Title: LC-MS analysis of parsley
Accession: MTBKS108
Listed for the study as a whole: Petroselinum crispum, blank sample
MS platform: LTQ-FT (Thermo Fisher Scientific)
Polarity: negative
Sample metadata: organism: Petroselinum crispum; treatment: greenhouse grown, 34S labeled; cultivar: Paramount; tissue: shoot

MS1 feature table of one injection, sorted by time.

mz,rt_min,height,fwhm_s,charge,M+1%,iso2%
683.241,40.84,4.7e4,11,1,28,-
573.183,40.84,3.9e4,16,1,33,-
519.173,40.84,3.6e4,26,1,21,76
923.284,40.84,2.9e4,11,1,47,-
405.177,40.84,2.6e4,15,1,19,-
605.246,40.84,2.4e4,15,1,33,-
495.115,40.84,2.4e4,18,1,30,-
563.199,40.84,2.0e4,16,1,20,-
385.078,40.84,1.9e4,18,-,-,-
581.628,40.84,1.7e4,9,-,-,-
543.136,40.87,8.2e4,13,1,22,-
499.146,40.87,5.3e4,15,1,20,-
607.189,40.87,5.0e4,13,1,25,-
503.178,40.87,3.4e4,16,-,-,-
755.205,40.87,1.9e4,11,-,-,-
685.257,40.87,1.8e4,16,1,47,-
889.263,40.87,1.8e4,11,-,-,-
801.210,40.91,3.6e4,11,1,28,-
526.220,40.91,2.6e4,28,-,-,-
361.150,40.91,2.5e4,9,-,-,-
618.205,40.91,2.0e4,18,1,34,-
573.147,40.91,1.9e4,22,-,-,-
581.610,40.91,1.8e4,33,-,-,-
1007.361,40.91,1.7e4,13,1,47,-
589.178,40.95,9.3e4,18,1,24,-
849.305,40.95,4.0e4,18,1,46,-
973.451,40.95,2.3e4,15,1,42,-
969.419,40.95,2.1e4,15,-,-,-
773.288,40.95,1.7e4,13,-,-,-
387.203,40.99,7.7e4,13,1,16,-
415.161,40.99,6.5e4,20,1,19,-
461.167,40.99,3.7e4,15,1,25,-
511.168,40.99,2.8e4,18,1,19,-
467.178,40.99,1.8e4,18,-,-,-
489.104,41.02,6.2e4,11,1,19,-
1245.374,41.02,4.4e4,11,1,64,22
1169.359,41.02,3.3e4,13,1,57,-
531.115,41.02,2.2e4,16,-,-,-
859.419,41.02,2.1e4,16,1,49,-
526.223,41.02,1.8e4,16,-,-,-
749.361,41.05,8.4e4,13,1,34,-
523.204,41.05,2.8e4,53,1,23,-
1143.307,41.05,2.5e4,13,1,54,-
877.372,41.09,6.5e4,20,1,43,8
723.309,41.09,6.4e4,12,1,35,-
801.355,41.09,5.6e4,14,1,38,-
823.360,41.09,5.0e4,14,1,34,-
737.158,41.09,4.4e4,20,1,28,-
707.314,41.09,2.6e4,16,1,31,-
1195.302,41.09,2.1e4,14,1,60,33
623.199,41.09,1.8e4,16,-,-,-
487.146,41.13,6.2e4,18,1,21,9
875.356,41.13,4.6e4,18,1,49,-
629.209,41.13,4.1e4,16,1,28,14
547.168,41.13,1.8e4,18,1,31,-
827.298,41.17,7.0e4,14,1,36,8
413.146,41.17,7.0e4,14,1,19,-
679.340,41.17,5.4e4,14,1,27,-
767.204,41.17,2.9e4,12,1,32,-
759.309,41.17,2.7e4,16,1,36,-
1173.354,41.17,2.5e4,9,1,47,-
1225.348,41.17,2.3e4,12,1,76,-
567.266,41.17,2.2e4,16,1,21,-
523.277,41.17,1.9e4,14,-,-,-
581.581,41.17,1.7e4,12,-,-,-
327.145,41.17,1.7e4,16,-,-,-
605.152,41.21,7.7e4,12,1,30,-
445.212,41.21,3.4e4,14,1,17,-
711.345,41.21,2.8e4,49,1,35,-
561.183,41.25,4.0e4,14,1,27,-
471.245,41.29,5.8e4,14,1,19,-
365.182,41.29,5.1e4,14,1,17,-
525.220,41.29,4.6e4,16,-,-,-
479.214,41.29,2.3e4,16,-,-,-
565.251,41.32,4.8e4,28,1,22,-
587.162,41.32,3.9e4,16,1,24,-
503.178,41.36,4.0e4,16,1,28,-
385.114,41.36,4.0e4,18,1,21,-
973.450,41.36,2.8e4,11,1,42,-
811.133,41.36,2.1e4,20,1,37,-
971.436,41.36,2.1e4,14,1,48,-
581.600,41.36,1.8e4,18,-,-,-
526.210,41.36,1.7e4,18,-,-,-
723.178,41.40,6.4e4,16,1,31,8
519.115,41.40,5.6e4,13,1,25,-
767.168,41.40,2.3e4,21,1,33,-
785.346,41.40,2.3e4,13,1,35,-
631.261,41.44,7.0e4,13,1,29,-
641.303,41.44,3.9e4,18,-,-,-
613.215,41.44,3.2e4,16,1,31,-
277.130,41.44,1.7e4,19,-,-,-
875.320,41.47,6.1e4,15,1,45,9
504.152,41.47,3.5e4,17,-,-,-
497.225,41.47,3.0e4,16,1,22,-
713.361,41.47,3.0e4,44,1,33,-
697.235,41.47,2.0e4,15,1,33,-
715.246,41.51,8.2e4,13,1,30,-
733.220,41.51,3.5e4,12,1,29,-
631.189,41.51,3.1e4,29,1,29,-
873.303,41.55,7.8e4,24,1,41,-
757.256,41.55,5.4e4,17,1,38,9
623.199,41.55,3.4e4,17,1,25,-
959.340,41.55,3.4e4,14,1,44,-
679.282,41.55,2.3e4,21,1,25,-
607.298,41.55,2.2e4,12,1,23,-
799.304,41.55,2.0e4,15,1,35,-
519.245,41.55,1.9e4,30,-,-,-
643.225,41.58,8.0e4,14,1,30,-
750.189,41.58,3.9e4,14,1,40,-
481.193,41.58,2.9e4,17,1,25,-
843.257,41.58,2.3e4,14,1,41,-
657.240,41.58,2.0e4,14,1,45,-
841.205,41.61,5.4e4,12,1,39,9
829.279,41.61,3.0e4,16,1,45,-
695.220,41.61,2.6e4,14,1,34,-
387.167,41.61,2.0e4,22,-,-,-
785.251,41.61,1.9e4,16,1,36,-
561.220,41.65,4.6e4,14,1,29,-
683.314,41.65,3.1e4,14,1,31,-
737.288,41.65,2.8e4,12,1,36,23
791.262,41.65,2.6e4,14,1,39,-
415.125,41.65,1.9e4,20,-,-,-
487.146,41.68,7.2e4,16,1,21,-
781.147,41.68,5.5e4,18,1,31,8
754.257,41.68,3.8e4,12,1,29,16
373.187,41.68,3.5e4,16,1,15,-
903.315,41.68,2.7e4,12,1,35,-
963.408,41.68,2.3e4,14,1,51,22
1033.435,41.68,2.1e4,16,1,50,-
443.120,41.68,1.8e4,16,1,34,-
581.188,41.68,1.8e4,18,1,30,-
347.172,41.68,1.7e4,18,-,-,-
833.345,41.72,8.6e4,12,1,37,6
741.261,41.72,6.1e4,14,1,32,-
629.209,41.72,5.1e4,12,1,25,-
807.330,41.72,3.2e4,14,1,34,18
847.325,41.72,2.4e4,18,1,30,-
763.340,41.72,2.4e4,18,1,32,-
417.177,41.72,2.3e4,20,1,24,-
587.235,41.72,2.3e4,16,1,28,-
761.267,41.72,2.0e4,14,1,46,-
925.394,41.72,2.0e4,16,1,55,-
325.093,41.75,6.5e4,18,1,14,-
877.336,41.75,2.5e4,14,1,49,-
751.340,41.75,2.2e4,12,1,31,-
811.231,41.75,2.2e4,14,1,36,-
800.298,41.75,1.7e4,14,1,49,-
923.377,41.78,4.9e4,12,1,35,-
335.172,41.78,3.2e4,12,-,-,-
539.235,41.78,2.2e4,16,1,26,-
581.572,41.78,2.2e4,22,-,-,-
789.320,41.78,2.1e4,12,1,30,-
649.994,41.78,2.0e4,66,-,-,-
475.173,41.78,2.0e4,12,-,-,-
613.884,41.78,1.7e4,30,-,-,-
787.304,41.81,6.0e4,14,1,34,-
879.387,41.81,5.1e4,14,1,41,-
607.261,41.81,3.8e4,14,1,24,-
927.315,41.81,2.6e4,20,1,43,-
723.309,41.81,2.6e4,14,-,-,-
797.382,41.81,2.2e4,10,1,34,-
413.185,41.85,8.1e4,14,1,15,-
969.419,41.85,6.2e4,10,1,43,-
855.352,41.85,2.5e4,14,1,53,-
375.167,41.85,2.1e4,20,-,-,-
973.356,41.88,6.4e4,12,1,42,17
511.146,41.88,4.8e4,14,1,25,-
263.093,41.88,3.3e4,16,-,-,-
853.372,41.88,3.2e4,34,1,37,-
875.396,41.88,2.9e4,10,1,39,22
581.579,41.88,2.1e4,18,-,-,-
497.180,41.88,1.7e4,16,-,-,-
769.350,41.91,8.1e4,12,1,33,-
799.304,41.91,7.6e4,12,1,28,-
307.140,41.91,6.9e4,16,1,14,-
979.367,41.91,3.1e4,12,1,45,-
526.193,41.91,2.0e4,28,-,-,-
613.893,41.91,1.8e4,62,-,-,-
857.309,41.91,1.8e4,18,1,49,-
951.335,41.91,1.8e4,12,1,44,-
923.414,41.91,1.7e4,12,1,53,-
371.098,41.95,3.4e4,11,-,-,-
1035.450,41.95,2.9e4,15,1,37,-
639.251,41.95,2.8e4,15,1,26,-
777.283,41.95,2.4e4,12,1,23,-
879.371,41.95,2.1e4,8,-,-,-
747.330,41.95,1.8e4,10,-,-,-
463.125,41.98,3.4e4,17,1,26,-
653.303,41.98,3.3e4,17,1,31,-
579.194,41.98,2.1e4,15,1,28,-
509.131,41.98,1.8e4,15,1,28,-
594.213,41.98,1.7e4,15,-,-,-
473.167,42.02,7.2e4,15,1,20,-
504.152,42.02,5.3e4,19,1,28,-
423.130,42.02,2.8e4,21,-,-,-
723.366,42.02,2.4e4,13,1,38,-
683.256,42.05,9.7e4,15,1,29,8
569.225,42.05,6.4e4,13,1,26,-
377.182,42.05,3.2e4,15,-,-,-
545.225,42.05,2.6e4,15,-,-,-
361.166,42.05,2.3e4,15,1,28,-
819.330,42.05,2.2e4,13,1,40,-
381.133,42.05,2.1e4,15,-,-,-
811.288,42.05,1.9e4,11,-,-,-
453.235,42.05,1.8e4,17,-,-,-
467.214,42.05,1.8e4,15,-,-,-
737.324,42.09,6.7e4,13,1,36,-
761.324,42.09,2.9e4,18,1,39,-
691.318,42.09,2.4e4,13,1,29,-
519.245,42.09,2.3e4,27,-,-,-
581.588,42.09,2.0e4,28,-,-,-
895.324,42.09,1.9e4,13,1,40,-
499.240,42.09,1.8e4,31,-,-,-
787.268,42.09,1.7e4,16,1,46,-
465.235,42.13,8.4e4,14,1,18,-
837.340,42.13,3.6e4,12,1,42,-
1025.314,42.13,2.9e4,14,1,53,23
645.204,42.13,2.8e4,12,1,29,-
473.110,42.13,2.1e4,12,-,-,-
393.177,42.16,7.1e4,16,1,15,-
681.168,42.16,5.7e4,12,1,31,-
743.204,42.16,3.0e4,12,1,31,-
765.283,42.16,2.7e4,12,1,39,-
775.303,42.16,1.7e4,12,1,30,-
489.238,42.19,4.6e4,14,1,18,-
491.178,42.19,4.5e4,16,1,23,-
431.193,42.19,3.9e4,18,1,29,-
981.253,42.19,3.8e4,12,1,48,-
715.246,42.19,3.4e4,16,1,31,-
631.188,42.19,3.0e4,18,1,41,-
413.109,42.19,2.6e4,18,1,23,-
385.151,42.19,2.0e4,20,-,-,-
593.282,42.19,1.8e4,33,1,36,-
785.251,42.22,5.4e4,16,1,44,-
445.172,42.22,3.8e4,14,1,18,-
655.152,42.22,3.4e4,14,1,30,-
863.320,42.22,2.9e4,27,1,44,-
515.271,42.22,2.6e4,16,-,-,-
809.288,42.22,2.3e4,16,1,38,-
581.605,42.22,2.1e4,7,-,-,-
650.028,42.22,1.9e4,7,-,-,-
565.251,42.25,5.9e4,24,-,-,-
369.119,42.25,3.1e4,20,1,20,-
589.251,42.25,2.6e4,16,1,29,-
581.581,42.25,2.5e4,18,-,-,-
889.263,42.25,2.1e4,14,1,41,-
1071.358,42.25,2.0e4,11,1,59,-
891.351,42.25,1.9e4,20,1,50,-
835.325,42.29,3.9e4,20,1,44,-
1127.310,42.29,2.8e4,13,1,54,22
969.419,42.29,2.8e4,13,1,49,-
526.194,42.29,2.2e4,18,-,-,-
567.209,42.29,2.0e4,16,1,30,-
650.005,42.29,2.0e4,36,-,-,-
1035.319,42.32,6.3e4,12,1,47,15
399.094,42.32,3.8e4,18,1,14,-
543.209,42.32,2.2e4,12,1,21,-
981.383,42.35,8.1e4,13,1,42,-
593.209,42.35,8.0e4,16,1,24,-
641.303,42.35,7.2e4,25,1,30,-
549.220,42.35,4.5e4,16,1,21,-
971.435,42.35,2.9e4,13,1,45,-
581.575,42.35,2.2e4,12,-,-,-
526.187,42.35,2.0e4,27,-,-,-
433.208,42.39,2.9e4,15,1,19,-
861.435,42.39,2.6e4,18,1,47,11
585.313,42.39,2.0e4,13,1,31,-
579.136,42.39,1.9e4,13,-,-,-
584.163,42.43,3.8e4,16,1,23,-
879.388,42.43,3.7e4,19,1,43,-
881.404,42.43,3.3e4,12,1,49,-
941.294,42.43,1.7e4,10,1,54,-
371.172,42.43,1.7e4,39,-,-,-
381.192,42.46,3.9e4,16,1,26,-
797.346,42.46,2.0e4,14,1,39,-
1035.450,42.46,1.9e4,14,-,-,-
526.203,42.46,1.8e4,19,-,-,-
650.013,42.46,1.7e4,9,-,-,-
493.193,42.50,8.7e4,12,1,17,-
423.130,42.50,5.0e4,10,1,16,-
469.136,42.50,4.9e4,13,1,27,-
651.251,42.50,3.6e4,13,1,34,-
535.183,42.50,2.2e4,13,1,24,-
749.361,42.50,1.7e4,13,1,57,-
657.277,42.53,6.6e4,11,1,29,-
709.163,42.53,5.7e4,13,1,29,-
613.215,42.53,2.5e4,13,1,33,-
453.235,42.53,2.0e4,15,-,-,-
585.183,42.53,1.9e4,17,-,-,-
643.225,42.53,1.9e4,43,-,-,-
793.315,42.53,1.7e4,11,-,-,-
819.293,42.56,5.7e4,11,1,30,-
501.162,42.56,3.6e4,24,-,-,-
843.258,42.56,2.9e4,13,1,49,-
765.320,42.56,1.9e4,13,1,34,-
499.240,42.56,1.8e4,13,1,34,-
707.293,42.56,1.8e4,11,-,-,-
659.220,42.60,8.7e4,13,1,22,-
1035.265,42.60,6.2e4,11,1,48,16
877.372,42.60,5.2e4,15,1,43,-
871.325,42.60,4.6e4,13,1,37,-
893.310,42.60,3.7e4,13,1,51,-
417.177,42.60,3.2e4,26,1,19,-
477.141,42.60,2.7e4,15,-,-,-
785.265,42.60,2.6e4,13,1,33,-
419.193,42.60,2.0e4,26,-,-,-
721.294,42.60,2.0e4,28,1,45,-
755.242,42.60,1.8e4,13,-,-,-
777.320,42.60,1.8e4,18,-,-,-
480.454,42.60,1.7e4,26,-,-,-
373.187,42.64,7.5e4,24,1,19,-
781.221,42.64,5.3e4,15,1,38,-
1015.369,42.64,4.5e4,13,1,51,-
325.084,42.64,3.5e4,9,1,30,-
863.431,42.64,3.0e4,22,1,47,-
1195.375,42.64,2.6e4,11,1,67,-
633.242,42.64,2.3e4,22,-,-,-
480.474,42.64,2.2e4,29,-,-,-
861.284,42.67,5.9e4,18,1,55,16
1107.322,42.67,3.7e4,11,1,46,-
713.305,42.67,3.4e4,20,1,36,-
1023.264,42.67,3.3e4,16,1,43,-
442.026,42.67,2.4e4,27,-,-,-
645.205,42.67,2.3e4,18,1,39,-
1111.390,42.67,2.2e4,14,1,59,-
589.179,42.71,9.7e4,18,1,26,-
845.347,42.71,9.0e4,16,1,41,11
923.321,42.71,8.4e4,16,1,41,12
815.264,42.71,5.1e4,16,1,44,-
959.342,42.71,3.7e4,18,1,50,-
835.362,42.71,3.6e4,18,1,32,-
581.602,42.71,3.5e4,22,-,-,-
650.028,42.71,3.4e4,45,-,-,-
652.212,42.71,3.0e4,16,-,-,-
690.647,42.71,2.5e4,18,-,-,-
1021.322,42.71,2.4e4,18,1,50,-
867.222,42.71,2.3e4,11,1,31,-
545.189,42.71,2.3e4,16,-,-,-
631.189,42.71,2.3e4,20,-,-,-
305.087,42.71,2.1e4,22,-,-,-
334.870,42.71,1.8e4,14,-,-,-
1069.381,42.75,7.6e4,16,1,54,14
526.223,42.75,4.7e4,18,-,-,-
650.037,42.75,4.4e4,16,-,-,-
613.924,42.75,4.2e4,18,-,-,-
480.463,42.75,3.6e4,27,-,-,-
690.662,42.75,3.4e4,18,-,-,-
130.241,42.75,3.4e4,12,-,-,-
552.531,42.75,3.3e4,22,-,-,-
736.706,42.75,3.1e4,27,-,-,-
1381.279,42.75,2.6e4,25,-,-,-
409.286,42.75,2.3e4,18,-,-,-
751.305,42.75,2.2e4,14,-,-,-
1105.035,42.75,2.1e4,27,-,-,-
381.060,42.75,2.1e4,16,-,-,-
850.043,42.75,1.9e4,27,-,-,-
502.304,42.75,1.9e4,16,-,-,-
843.223,42.75,1.8e4,16,-,-,-
652.165,42.75,1.7e4,16,1,38,-
651.162,42.79,6.4e4,16,1,40,10
581.611,42.79,4.9e4,27,-,-,-
651.152,42.79,2.8e4,16,1,32,-
651.218,42.79,2.6e4,18,1,28,-
651.223,42.79,2.5e4,18,1,30,-
325.100,42.79,2.3e4,18,-,-,-
356.475,42.79,2.0e4,16,-,-,-
685.331,42.79,1.8e4,12,-,-,-
515.142,42.83,6.9e4,15,1,28,-
757.258,42.83,4.1e4,29,1,40,-
1051.298,42.83,3.7e4,22,1,59,-
805.315,42.83,3.0e4,20,1,38,-
891.259,42.83,2.9e4,11,1,38,-
673.177,42.83,2.8e4,22,1,50,-
704.106,42.83,2.3e4,25,1,34,-
326.093,42.83,2.2e4,11,-,-,-
552.540,42.83,2.0e4,27,-,-,-
399.130,42.83,2.0e4,18,-,-,-
736.722,42.83,1.8e4,29,-,-,-
857.274,42.87,8.5e4,13,1,42,-
861.211,42.87,6.1e4,13,1,35,11
843.295,42.87,3.7e4,13,1,60,-
833.311,42.87,3.4e4,15,1,42,-
427.198,42.87,3.3e4,17,1,26,-
565.158,42.87,3.1e4,15,1,31,-
949.300,42.87,3.1e4,13,1,63,-
689.150,42.87,2.1e4,22,-,-,-
429.214,42.87,2.0e4,15,-,-,-
841.208,42.87,2.0e4,11,1,51,-
531.173,42.90,6.1e4,15,1,20,-
457.212,42.90,5.4e4,15,1,22,-
783.313,42.90,4.7e4,15,1,37,-
779.315,42.90,4.3e4,11,1,33,-
965.259,42.90,3.0e4,13,1,54,-
735.227,42.90,1.7e4,13,-,-,-
883.289,42.94,6.4e4,13,1,51,-
861.414,42.94,5.6e4,15,1,49,-
919.311,42.94,4.2e4,24,1,44,-
871.253,42.94,4.1e4,22,1,45,-
639.158,42.94,2.6e4,13,-,-,-
454.173,42.94,2.5e4,15,-,-,-
